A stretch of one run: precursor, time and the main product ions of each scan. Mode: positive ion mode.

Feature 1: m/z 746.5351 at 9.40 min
{117.0914, 1000}
{157.1238, 339}
{175.1348, 830}
{233.1773, 456}
{389.2564, 680}
{447.2961, 639}
{505.3397, 599}
{563.3815, 451}
{621.4207, 397}
{679.4682, 343}

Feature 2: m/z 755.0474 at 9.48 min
{117.0920, 814}
{175.1354, 1000}
{233.1775, 545}
{389.2552, 546}
{447.2975, 850}
{505.3408, 737}
{563.3839, 617}
{621.4222, 647}
{679.4661, 809}
{753.5098, 661}

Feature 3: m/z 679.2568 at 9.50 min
{184.0745, 113}
{185.0785, 16}
{337.1082, 456}
{338.1114, 104}
{339.1139, 17}
{365.1399, 1000}
{366.1429, 245}
{367.1436, 39}
{676.4667, 18}
{677.4830, 61}

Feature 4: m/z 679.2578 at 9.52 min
{184.0748, 143}
{185.0794, 17}
{243.1012, 15}
{337.1082, 481}
{338.1113, 91}
{365.1399, 1000}
{366.1422, 228}
{367.1440, 38}
{676.4944, 18}
{677.4972, 68}

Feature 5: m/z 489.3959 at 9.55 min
{150.0952, 69}
{208.1370, 34}
{233.1533, 295}
{263.0867, 43}
{319.1496, 105}
{375.2109, 170}
{376.2101, 40}
{431.2797, 54}
{487.3650, 426}
{489.3966, 1000}

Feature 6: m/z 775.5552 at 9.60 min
{117.0913, 1000}
{175.1348, 737}
{186.1263, 340}
{233.1779, 550}
{389.2541, 662}
{447.2979, 809}
{505.3383, 595}
{563.3819, 572}
{621.4234, 529}
{679.4650, 436}

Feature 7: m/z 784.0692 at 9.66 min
{117.0913, 997}
{175.1341, 844}
{233.1773, 641}
{389.2534, 870}
{447.2960, 1000}
{505.3380, 774}
{563.3796, 744}
{621.4213, 771}
{679.4652, 605}
{737.5046, 537}

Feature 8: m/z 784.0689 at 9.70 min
{117.0909, 898}
{175.1349, 887}
{184.0750, 767}
{186.1267, 648}
{389.2556, 791}
{447.2991, 1000}
{505.3367, 873}
{563.3847, 726}
{621.4202, 661}
{679.4650, 589}

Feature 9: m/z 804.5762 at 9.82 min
{117.0912, 1000}
{157.1236, 385}
{175.1345, 674}
{186.1257, 368}
{389.2545, 631}
{447.2963, 696}
{505.3391, 579}
{563.3803, 451}
{621.4218, 507}
{679.4651, 454}

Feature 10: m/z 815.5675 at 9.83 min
{117.0913, 41}
{175.1347, 36}
{389.2544, 43}
{447.2975, 54}
{505.3364, 47}
{563.3815, 54}
{621.4238, 39}
{679.4633, 40}
{737.5069, 34}
{815.5680, 1000}

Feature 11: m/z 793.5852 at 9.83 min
{87.0432, 354}
{99.0803, 359}
{108.0861, 934}
{115.0753, 560}
{117.0909, 903}
{137.1077, 382}
{157.1236, 471}
{166.1299, 206}
{175.1343, 1000}
{233.1775, 564}

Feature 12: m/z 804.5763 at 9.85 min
{117.0912, 1000}
{175.1341, 949}
{233.1767, 515}
{389.2542, 771}
{447.2972, 818}
{505.3392, 713}
{563.3815, 704}
{621.4224, 525}
{679.4643, 521}
{737.5057, 413}

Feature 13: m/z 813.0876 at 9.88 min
{117.0914, 1000}
{157.1060, 698}
{175.1344, 862}
{186.1268, 612}
{389.2556, 767}
{447.2951, 920}
{505.3383, 951}
{563.3792, 827}
{621.4221, 766}
{679.4644, 819}

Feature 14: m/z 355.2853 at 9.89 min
{187.1513, 58}
{310.3519, 87}
{352.3601, 90}
{353.3652, 91}
{355.2856, 1000}

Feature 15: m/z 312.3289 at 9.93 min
{105.0342, 351}
{149.0605, 1000}
{150.0622, 68}
{294.3178, 54}
{312.3291, 470}

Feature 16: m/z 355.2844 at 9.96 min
{119.0876, 57}
{199.1481, 48}
{352.3553, 44}
{355.2853, 1000}

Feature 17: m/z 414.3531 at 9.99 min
{122.0739, 60}
{150.0682, 165}
{151.0765, 1000}
{152.0806, 128}
{153.0559, 57}
{177.0907, 46}
{191.1077, 214}
{411.3628, 52}
{412.3584, 131}
{414.3506, 225}

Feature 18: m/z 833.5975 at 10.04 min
{117.0908, 1000}
{175.1339, 876}
{233.1775, 502}
{389.2545, 545}
{447.2955, 708}
{505.3381, 766}
{563.3812, 617}
{621.4202, 520}
{679.4656, 597}
{737.5033, 469}

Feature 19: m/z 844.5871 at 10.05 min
{117.0913, 49}
{175.1344, 40}
{389.2559, 56}
{447.2965, 66}
{505.3392, 53}
{563.3795, 54}
{621.4211, 49}
{679.4647, 53}
{737.5042, 46}
{844.5879, 1000}

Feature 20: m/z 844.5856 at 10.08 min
{117.0915, 60}
{175.1340, 52}
{186.1260, 53}
{389.2539, 42}
{447.2956, 62}
{505.3377, 63}
{563.3788, 66}
{621.4196, 48}
{679.4626, 63}
{844.5876, 1000}

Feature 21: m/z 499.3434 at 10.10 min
{133.1006, 33}
{163.0748, 35}
{215.1084, 86}
{217.1256, 29}
{243.1366, 117}
{496.4139, 118}
{496.5782, 81}
{497.3768, 30}
{497.4169, 58}
{499.3433, 1000}

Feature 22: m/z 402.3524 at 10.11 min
{136.0522, 327}
{137.0600, 1000}
{138.0674, 393}
{149.0977, 39}
{150.0684, 164}
{163.0772, 118}
{177.0927, 795}
{178.0964, 97}
{191.1089, 58}
{402.3524, 461}

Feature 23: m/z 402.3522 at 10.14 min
{136.0527, 348}
{137.0599, 1000}
{138.0673, 391}
{149.0610, 60}
{150.0680, 151}
{163.0764, 121}
{177.0925, 711}
{178.0972, 90}
{400.3133, 51}
{402.3526, 498}

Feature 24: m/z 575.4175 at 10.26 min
{99.0796, 246}
{108.0855, 513}
{117.0907, 344}
{137.1070, 210}
{157.1224, 217}
{175.1341, 207}
{389.2568, 242}
{447.2957, 344}
{505.3373, 263}
{575.4211, 1000}

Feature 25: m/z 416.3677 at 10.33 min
{122.0730, 22}
{150.0683, 226}
{151.0761, 1000}
{152.0813, 153}
{164.0841, 29}
{177.0919, 41}
{191.1081, 200}
{192.1119, 31}
{205.1252, 22}
{416.3683, 337}

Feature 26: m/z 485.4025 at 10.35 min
{81.0682, 133}
{95.0855, 121}
{109.1021, 181}
{165.0917, 1000}
{199.1703, 187}
{205.1214, 316}
{227.2056, 112}
{231.1417, 159}
{468.3903, 128}
{483.3696, 156}

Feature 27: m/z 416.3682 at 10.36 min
{122.0726, 30}
{123.0802, 29}
{150.0685, 223}
{151.0763, 1000}
{152.0816, 148}
{164.0845, 29}
{177.0923, 54}
{191.1084, 197}
{192.1123, 28}
{416.3685, 284}

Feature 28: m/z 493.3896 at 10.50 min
{125.0965, 74}
{228.2359, 78}
{236.2418, 73}
{266.2874, 261}
{269.1380, 210}
{318.7904, 61}
{336.8080, 90}
{381.2642, 594}
{382.2722, 277}
{493.3901, 1000}

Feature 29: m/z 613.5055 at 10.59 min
{108.0852, 33}
{115.0758, 34}
{117.0902, 40}
{174.0739, 26}
{175.1346, 27}
{323.2649, 31}
{447.2947, 24}
{563.3794, 32}
{611.4921, 369}
{613.5048, 1000}

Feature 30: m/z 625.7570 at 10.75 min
{174.0735, 39}
{393.9753, 43}
{475.9933, 44}
{477.9924, 67}
{540.0070, 140}
{541.0103, 78}
{558.0190, 47}
{622.0322, 845}
{623.0352, 1000}
{624.0381, 168}

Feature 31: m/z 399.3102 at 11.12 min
{102.0894, 32}
{105.0705, 38}
{147.1157, 61}
{161.1324, 40}
{338.1829, 40}
{396.3728, 41}
{396.4231, 229}
{397.4255, 132}
{399.3120, 1000}

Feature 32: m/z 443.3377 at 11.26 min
{441.3217, 75}
{441.3736, 676}
{443.3370, 1000}

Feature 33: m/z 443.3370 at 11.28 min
{352.6792, 145}
{353.1854, 97}
{353.6809, 78}
{441.2855, 44}
{441.3754, 1000}
{443.3386, 966}

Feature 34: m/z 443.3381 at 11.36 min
{315.1030, 43}
{325.1510, 46}
{352.6826, 292}
{353.1897, 111}
{353.6838, 130}
{354.1846, 48}
{354.6768, 47}
{441.3259, 48}
{441.3784, 139}
{443.3370, 1000}

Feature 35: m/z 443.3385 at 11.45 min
{179.0698, 33}
{315.0975, 33}
{352.6881, 39}
{441.3201, 36}
{443.3368, 1000}

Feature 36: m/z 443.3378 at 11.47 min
{179.0692, 67}
{315.1031, 50}
{441.3184, 62}
{443.3360, 1000}

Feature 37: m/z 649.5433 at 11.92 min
{337.1036, 31}
{649.5394, 1000}

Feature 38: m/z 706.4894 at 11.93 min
{365.1379, 137}
{389.2464, 57}
{409.2757, 88}
{409.7776, 49}
{438.2862, 81}
{447.2934, 71}
{496.3311, 56}
{525.3534, 65}
{679.4658, 63}
{706.4883, 1000}

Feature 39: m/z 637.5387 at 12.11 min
{121.1030, 6}
{283.2694, 11}
{284.2688, 18}
{285.2758, 7}
{309.2791, 85}
{323.2957, 7}
{635.4360, 7}
{635.5192, 10}
{637.5399, 1000}

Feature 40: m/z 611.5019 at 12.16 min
{200.9539, 35}
{301.2171, 84}
{302.2223, 24}
{309.2841, 36}
{327.2289, 94}
{328.2256, 24}
{333.2792, 73}
{608.5115, 27}
{609.4849, 44}
{611.5022, 1000}

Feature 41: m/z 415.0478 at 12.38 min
{105.0324, 276}
{149.0601, 1000}
{150.0627, 92}
{150.9842, 78}
{195.0105, 88}
{212.9858, 117}
{230.9960, 62}
{239.0008, 169}
{265.0173, 66}
{283.0275, 259}

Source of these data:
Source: Homo sapiens
Acquired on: maXis
Preparation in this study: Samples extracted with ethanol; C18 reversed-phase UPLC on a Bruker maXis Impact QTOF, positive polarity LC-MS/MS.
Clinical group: healthy late preterm infant
Method: C18 RP-UPLC maXis Impact positive mode
Material: feces
Keywords: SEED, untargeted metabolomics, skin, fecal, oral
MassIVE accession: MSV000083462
